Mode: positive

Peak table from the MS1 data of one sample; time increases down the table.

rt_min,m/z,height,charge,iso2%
4.96,339.066,8.8e1,-,-
4.96,397.000,6.1e1,-,-
4.96,799.301,3.7e1,1,-
4.96,528.995,3.6e1,-,-
5.03,102.014,6.8e1,-,-
5.04,186.957,8.0e1,-,-
5.06,341.134,4.7e1,-,-
5.07,182.189,7.4e1,-,-
5.11,559.186,4.8e1,1,-
5.11,335.049,4.7e1,-,-
5.11,207.138,3.6e1,-,-
5.13,111.982,3.8e1,-,-
5.14,154.990,4.3e1,-,-
5.15,128.952,7.4e1,-,-
5.15,647.099,4.3e1,-,-
5.18,520.012,5.9e1,-,-
5.19,518.014,1.1e2,-,-
5.19,238.090,6.8e1,-,-
5.19,204.086,5.6e1,-,-
5.20,188.110,8.3e1,-,-
5.20,714.175,5.7e1,1,-
5.20,408.097,5.4e1,-,-
5.21,124.113,7.1e1,-,-
5.21,400.135,7.0e1,-,-
5.31,143.039,3.3e1,-,-
5.38,541.171,4.2e1,-,-
5.38,700.189,3.6e1,-,-
5.39,186.954,7.3e1,-,-
5.39,702.212,4.9e1,-,-
5.40,465.081,1.4e2,1,-
5.40,592.161,8.4e1,1,-
5.40,369.110,6.5e1,1,-
5.40,541.179,3.5e1,-,-
5.43,111.983,3.6e1,-,-
5.45,154.988,4.4e1,-,-
5.45,182.978,4.1e1,-,-
5.51,610.191,4.5e1,-,-
5.67,575.152,7.0e1,-,-
5.71,665.256,5.6e1,1,-
5.71,207.153,4.7e1,-,-
5.71,613.104,3.4e1,-,-
5.73,207.062,7.6e1,-,-
5.73,617.115,4.3e1,-,-
5.73,646.069,3.4e1,-,-
5.73,647.091,3.4e1,-,-
5.73,592.157,7.5e1,1,-
5.73,457.190,5.0e1,-,-
5.73,351.100,4.9e1,-,-
5.74,492.207,3.7e1,-,-
5.81,154.986,3.9e1,-,-
5.81,111.984,3.7e1,-,-
5.84,154.991,4.3e1,-,-
5.88,516.053,6.7e1,-,-
5.89,252.106,1.3e2,-,-
5.89,218.102,1.3e2,-,-
5.89,422.111,1.3e2,1,-
5.89,452.068,1.1e2,-,-
5.89,891.247,3.5e1,-,-
5.89,766.107,3.4e1,-,-
5.89,502.066,6.9e1,1,-
5.89,478.108,5.8e1,1,-
5.90,414.150,1.2e2,-,-
5.90,647.252,5.3e1,-,-
5.90,420.139,4.8e1,-,-
5.90,454.068,3.5e1,-,-
5.91,534.023,1.2e2,-,-
5.91,434.060,8.7e1,-,-
5.92,422.115,1.3e2,1,-
5.94,647.244,4.2e1,-,-
5.94,667.245,3.3e1,-,-
5.95,619.254,1.2e2,1,-
5.95,620.248,4.3e1,-,-
5.95,380.148,3.5e1,-,-
5.96,369.110,7.4e1,-,-
5.97,635.247,1.4e2,1,-
5.97,573.253,4.5e1,-,-
6.00,663.241,3.4e1,-,-
6.00,111.984,3.9e1,-,-
6.17,575.155,4.8e1,-,-
6.24,154.991,4.1e1,-,-
6.27,141.959,8.7e1,-,-
6.30,677.254,7.3e1,-,-
6.32,544.194,6.6e1,-,-
6.33,525.179,7.5e1,-,-
6.33,596.104,6.4e1,-,-
6.33,597.104,4.2e1,-,-
6.35,110.017,5.0e1,-,-
6.37,191.142,4.0e1,-,-
6.44,141.960,7.4e1,-,-
6.44,369.113,6.0e1,-,-
6.44,143.039,3.3e1,-,-
6.49,111.986,3.8e1,-,-
6.51,159.965,3.5e1,-,-
6.56,158.002,1.2e2,-,-
6.56,143.041,3.4e1,-,-
6.57,186.956,9.9e1,-,-
6.63,102.013,5.8e1,-,-
6.69,585.257,4.8e1,-,-
6.73,130.008,7.8e1,-,-
6.87,128.951,9.0e1,-,-
6.92,154.990,4.5e1,-,-
6.93,111.983,4.0e1,-,-
6.94,143.038,3.4e1,-,-
6.96,130.966,1.2e2,1,-
6.96,182.981,3.9e1,-,-
7.15,141.959,7.9e1,-,-
7.17,163.037,3.4e1,-,-
7.17,156.967,3.3e1,-,-
7.18,186.956,1.0e2,-,-
7.20,158.001,1.2e2,-,-
7.23,154.988,4.8e1,-,-
7.24,159.966,3.6e1,-,-
7.25,111.985,4.1e1,-,-
7.25,115.965,3.3e1,-,-
7.28,102.013,6.4e1,-,-
7.30,182.973,5.1e1,-,-
7.32,154.989,5.1e1,-,-
7.33,111.981,3.9e1,-,-
7.37,182.979,3.6e1,-,-
7.41,158.002,1.2e2,-,-
7.48,154.987,5.6e1,-,-
7.48,169.977,3.6e1,-,-
7.52,182.976,4.3e1,-,-
7.58,182.980,3.6e1,-,-
7.66,154.988,4.7e1,-,-
7.75,154.990,4.9e1,-,-
7.82,130.966,1.2e2,-,-
7.83,111.984,5.1e1,-,-
7.86,141.959,7.6e1,-,-
7.92,169.977,3.7e1,-,-
7.92,102.014,5.9e1,-,-
7.96,317.041,3.7e1,-,-
7.97,518.099,4.1e1,-,-
7.97,482.209,6.1e1,1,-
8.01,335.052,3.7e1,-,-
8.03,111.983,4.6e1,-,-
8.11,518.097,3.9e1,-,-
8.12,159.966,3.4e1,-,-
8.15,182.976,4.2e1,-,-
8.17,154.987,5.0e1,-,-
8.19,186.955,1.0e2,-,-
8.20,228.195,6.5e1,-,-
8.22,228.191,6.6e1,-,-
8.50,169.977,4.2e1,-,-
8.52,154.991,5.3e1,-,-
8.52,130.008,8.5e1,-,-
8.53,169.981,3.8e1,-,-
8.55,182.978,3.7e1,-,-
8.67,171.992,3.3e1,-,-
8.68,141.960,8.0e1,-,-
8.71,184.982,3.8e1,-,-
8.81,186.956,1.1e2,-,-
8.82,159.965,3.7e1,-,-
8.87,102.011,3.5e1,-,-
8.90,182.976,3.5e1,-,-
8.92,267.119,1.4e2,1,-
8.92,409.153,8.4e1,1,-
8.92,369.158,5.9e1,1,-
8.92,488.253,4.6e1,-,-
8.92,489.227,3.7e1,-,-
8.92,147.065,3.4e1,-,-
8.93,121.064,1.1e2,-,-
8.93,466.209,9.5e1,-,-
8.93,281.099,6.1e1,-,-
8.93,455.209,3.6e1,-,-
8.94,486.086,9.8e1,1,11
8.95,432.228,1.3e2,1,7
8.95,419.219,9.0e1,-,-
8.95,369.164,5.9e1,-,-
8.96,419.214,8.7e1,-,-
8.96,154.989,5.3e1,-,-
9.01,475.241,3.5e1,-,-
9.03,389.181,6.0e1,-,-
9.05,154.987,3.9e1,-,-
9.06,409.148,5.5e1,-,-
9.06,102.014,4.1e1,-,-
9.07,111.984,3.7e1,-,-
9.08,369.159,3.6e1,-,-
9.11,425.126,4.6e1,-,-
9.11,111.982,3.7e1,-,-
9.15,425.121,3.9e1,-,-
9.15,281.100,3.6e1,-,-
9.16,409.153,4.8e1,-,-
9.17,102.012,4.0e1,-,-
9.20,267.124,5.6e1,-,-
9.20,154.990,4.7e1,-,-
9.23,288.285,3.5e1,-,-
9.23,159.965,3.4e1,-,-
9.24,432.223,7.7e1,-,-
9.24,419.216,6.9e1,-,-
9.29,182.979,4.6e1,-,-
9.31,242.283,7.5e1,-,-
9.31,154.988,4.9e1,-,-
9.33,474.233,6.9e1,-,-
9.34,102.016,3.7e1,-,-
9.38,432.228,7.2e1,-,-
9.38,267.119,5.2e1,-,-
9.39,242.279,5.1e1,-,-
9.40,141.962,7.7e1,-,-
9.40,101.070,3.6e1,-,-
9.45,139.986,3.5e1,-,-
9.46,111.985,4.0e1,-,-
9.46,102.012,3.4e1,-,-
9.55,102.015,4.6e1,-,-
9.55,182.985,3.8e1,-,-
9.59,141.962,7.8e1,-,-
9.61,102.012,3.8e1,-,-
9.62,154.990,4.6e1,-,-
9.66,141.958,8.1e1,-,-
9.67,242.283,4.4e1,-,-
9.67,159.966,3.8e1,-,-
9.71,139.991,3.5e1,-,-
9.74,182.973,4.0e1,-,-
9.75,186.957,1.1e2,-,-
9.79,242.281,3.5e1,-,-
9.92,191.177,3.4e1,-,-
9.94,184.981,3.6e1,-,-
10.00,128.953,7.1e1,-,-
10.01,346.287,9.6e1,-,-
10.02,337.228,4.3e1,-,-
10.03,191.175,5.2e1,-,-
10.05,154.988,4.4e1,-,-
10.05,141.960,7.8e1,1,-
10.05,135.117,6.0e1,-,-
10.07,128.950,5.8e1,-,-
10.09,111.983,4.4e1,-,-
10.10,111.520,3.4e1,-,-
10.13,390.313,7.3e1,1,-
10.13,381.252,3.3e1,-,-
10.18,135.115,4.1e1,1,-
10.20,130.008,6.9e1,-,-
10.22,128.952,6.7e1,-,-
10.22,346.287,6.4e1,-,-
10.25,139.990,4.1e1,-,-
10.28,182.975,3.5e1,-,-
10.33,139.988,3.8e1,-,-
10.35,354.280,3.8e1,-,-
10.36,184.985,3.5e1,-,-
10.38,186.958,8.7e1,-,-
10.43,346.288,6.1e1,-,-
10.47,390.312,4.0e1,-,-
10.50,139.990,3.5e1,-,-
10.53,184.988,3.5e1,1,-
10.63,186.959,8.5e1,-,-
10.64,154.989,5.1e1,-,-
10.65,100.508,3.7e1,-,-
10.66,111.985,3.6e1,-,-
10.67,186.957,8.6e1,-,-
10.71,141.960,7.4e1,-,-
10.78,130.008,7.1e1,-,-
10.86,354.276,3.4e1,-,-
10.87,139.988,4.2e1,-,-
10.90,128.951,6.0e1,-,-
10.90,184.983,4.3e1,-,-
10.97,154.991,4.4e1,-,-
11.03,101.071,3.4e1,-,-
11.09,182.972,3.8e1,-,-
11.18,184.984,4.2e1,-,-
11.25,100.508,4.0e1,-,-
11.26,335.273,3.7e1,-,-
11.31,184.985,5.0e1,-,-
11.33,130.967,4.9e1,-,-
11.36,141.963,7.2e1,-,-
11.43,139.986,4.4e1,-,-
11.47,158.004,8.9e1,-,-
11.47,139.988,5.3e1,-,-
11.49,186.958,5.9e1,-,-
11.56,101.070,4.0e1,-,-
11.57,110.018,7.1e1,-,-
11.58,141.959,6.6e1,-,-
11.64,335.269,4.1e1,-,-
11.67,186.962,7.7e1,-,-
11.69,182.977,4.1e1,-,-
11.72,115.967,3.4e1,-,-
11.78,182.970,4.3e1,-,-
11.79,529.395,4.1e1,-,-
11.80,335.274,5.8e1,-,-
11.80,410.341,4.7e1,-,-
11.80,379.298,4.1e1,-,-
11.80,366.317,5.6e1,-,-
11.82,158.003,9.2e1,-,-
11.84,498.379,4.4e1,-,-
11.86,154.990,3.9e1,-,-
11.88,335.270,6.6e1,-,-
11.89,484.370,1.2e2,-,-
11.91,423.322,4.2e1,-,-
11.91,184.986,5.4e1,-,-
11.92,401.278,3.6e1,-,-
11.93,141.962,7.3e1,-,-
11.94,454.361,6.8e1,-,-
11.95,616.441,3.8e1,-,-
11.96,115.964,3.5e1,-,-
12.01,498.383,5.3e1,-,-
12.01,616.443,4.9e1,1,-
12.01,101.072,3.6e1,-,-
12.02,111.520,5.2e1,-,-
12.04,396.322,6.9e1,-,-
12.05,440.346,1.1e2,-,-
12.05,139.989,7.7e1,-,-
12.08,143.962,4.0e1,-,-
12.08,440.343,1.0e2,-,-
12.08,379.296,5.7e1,-,-
12.08,401.275,3.4e1,-,-
12.11,186.965,6.4e1,-,-
12.12,440.348,1.1e2,-,-
12.12,423.313,3.7e1,-,-
12.13,454.367,6.2e1,-,-
12.13,366.314,6.1e1,-,-
12.18,529.390,3.7e1,-,-
12.19,542.416,4.7e1,-,-
12.19,572.419,8.4e1,-,-
12.19,454.361,6.4e1,-,-
12.22,441.351,3.6e1,-,-
12.23,154.987,3.6e1,-,-
12.24,401.283,3.6e1,-,-
12.24,396.317,6.1e1,-,-
12.24,379.293,4.9e1,-,-
12.25,424.346,3.3e1,-,-
12.26,484.371,1.3e2,1,-
12.27,454.363,7.4e1,-,-
12.27,498.384,7.0e1,1,-
12.27,401.272,4.2e1,-,-
12.28,528.395,1.2e2,-,-
12.28,366.314,5.6e1,-,-
12.28,573.428,3.3e1,-,-
12.29,380.319,5.0e1,-,-
12.30,396.324,8.1e1,-,-
12.32,485.373,4.7e1,-,-
12.32,467.343,3.5e1,-,-
12.34,184.984,6.8e1,-,-
12.34,542.404,5.0e1,-,-
12.35,379.299,5.8e1,-,-
12.35,410.339,7.9e1,1,-
12.35,401.279,4.6e1,-,-
12.35,115.967,3.9e1,-,-
12.36,366.320,6.2e1,-,-
12.36,572.414,4.6e1,-,-
12.37,423.326,3.7e1,-,-
12.37,542.412,3.6e1,-,-
12.38,184.987,6.0e1,-,-
12.40,182.970,4.9e1,-,-
12.46,600.451,3.8e1,-,-
12.46,424.350,3.4e1,-,-
12.46,379.294,4.7e1,-,-
12.47,572.425,4.6e1,-,-
12.49,141.960,5.7e1,-,-
12.49,572.415,4.1e1,-,-
12.49,143.964,3.6e1,-,-
12.52,279.158,3.7e1,-,-
12.54,600.451,4.1e1,-,-
12.56,556.421,4.3e1,-,-
12.57,556.429,4.3e1,-,-
12.57,149.023,1.1e2,-,-
12.57,335.272,4.2e1,-,-
12.59,184.984,7.7e1,-,-
12.62,186.968,6.7e1,-,-
12.62,115.965,3.8e1,-,-
12.63,468.373,4.4e1,-,-
12.63,149.953,3.7e1,-,-
12.64,440.350,5.9e1,-,-
12.68,572.417,4.0e1,-,-
12.68,141.957,4.6e1,-,-
12.71,182.966,5.5e1,-,-
12.71,140.995,3.6e1,-,-
12.72,154.976,4.3e1,-,-
12.73,528.400,5.3e1,-,-
12.73,600.442,3.9e1,1,-
12.74,223.987,3.9e1,-,-
12.74,572.428,3.8e1,-,-
12.76,182.969,7.0e1,-,-
12.76,556.419,5.4e1,-,-
12.78,279.153,4.9e1,-,-
12.79,113.964,4.9e1,-,-
12.80,484.368,5.8e1,-,-
12.80,366.326,4.3e1,-,-
12.83,396.330,3.9e1,-,-
12.84,512.398,5.3e1,-,-
12.84,140.997,3.5e1,-,-
12.84,528.391,4.6e1,-,-
12.84,600.443,3.9e1,-,-
12.85,186.972,6.1e1,-,-
12.85,424.356,3.4e1,-,-
12.87,141.985,3.8e1,-,-
12.90,484.372,6.2e1,-,-
12.92,396.326,4.3e1,-,-
12.92,141.957,3.9e1,-,-
12.92,424.344,3.5e1,-,-
12.93,112.517,4.6e1,-,-
12.94,440.345,5.3e1,-,-
12.95,572.422,3.6e1,-,-
12.95,182.964,6.8e1,-,-
12.95,512.397,4.7e1,-,-
12.95,454.363,4.3e1,-,-
12.95,115.967,3.3e1,-,-
12.97,115.965,4.1e1,-,-
12.99,143.961,5.1e1,-,-
13.00,572.435,3.8e1,-,-
13.01,184.986,9.7e1,1,-
13.01,100.508,6.7e1,-,-
13.02,186.971,7.3e1,-,-
